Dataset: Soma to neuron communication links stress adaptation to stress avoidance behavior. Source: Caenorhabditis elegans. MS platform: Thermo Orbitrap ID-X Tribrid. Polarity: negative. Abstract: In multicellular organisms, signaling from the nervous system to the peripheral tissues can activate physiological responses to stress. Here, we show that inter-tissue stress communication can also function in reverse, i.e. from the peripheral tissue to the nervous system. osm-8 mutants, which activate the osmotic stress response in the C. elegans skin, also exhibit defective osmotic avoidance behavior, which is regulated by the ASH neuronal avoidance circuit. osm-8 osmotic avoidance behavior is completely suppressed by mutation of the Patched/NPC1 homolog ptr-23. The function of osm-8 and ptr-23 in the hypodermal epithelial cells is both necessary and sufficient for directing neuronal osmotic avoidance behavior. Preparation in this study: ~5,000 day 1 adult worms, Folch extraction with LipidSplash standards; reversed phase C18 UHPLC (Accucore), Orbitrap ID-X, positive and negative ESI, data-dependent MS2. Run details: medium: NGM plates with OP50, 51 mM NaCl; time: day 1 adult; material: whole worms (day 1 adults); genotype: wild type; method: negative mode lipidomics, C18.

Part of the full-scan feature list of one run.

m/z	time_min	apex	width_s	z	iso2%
499.327	9.35	5.8e4	43	-	-
425.218	9.35	5.0e4	43	-	-
270.215	9.35	4.8e4	82	-	-
467.337	9.35	4.8e4	40	-	-
822.528	9.38	7.2e4	15	-	-
427.270	9.38	6.5e4	400	-	-
660.460	9.38	6.5e4	6	-	-
780.518	9.38	6.3e4	6	-	-
381.373	9.38	6.2e4	56	-	-
309.280	9.38	4.9e4	24	-	-
290.133	9.38	4.8e4	44	-	-
867.551	9.38	4.7e4	20	-	-
762.507	9.40	4.0e5	9	1	-
643.515	9.40	2.8e5	8	1	-
555.383	9.40	2.6e5	8	1	-
254.220	9.40	5.3e4	122	-	-
693.473	9.43	3.4e5	12	1	-
396.348	9.43	1.1e5	8	-	-
920.562	9.43	6.9e4	8	-	-
399.311	9.43	4.5e4	17	-	-
834.528	9.45	1.1e5	8	1	-
382.340	9.45	4.7e4	11	-	-
485.457	9.48	2.0e5	9	-	-
752.523	9.48	1.2e5	11	-	-
427.343	9.48	5.7e4	120	-	-
557.296	9.48	5.1e4	20	-	-
355.249	9.51	6.7e4	269	-	-
520.284	9.51	5.1e4	38	-	-
453.358	9.51	5.1e4	29	-	-
760.549	9.51	4.6e4	6	-	-
762.564	9.51	4.4e4	6	-	-
850.559	9.53	2.9e5	11	-	-
864.630	9.53	1.9e5	11	-	-
810.528	9.53	1.8e5	9	1	-
698.476	9.53	1.3e5	14	1	-
774.506	9.53	9.0e4	12	-	-
775.511	9.53	7.5e4	8	-	-
513.306	9.53	5.2e4	46	-	-
376.205	9.53	4.5e4	67	-	-
946.578	9.56	2.2e5	26	1	22
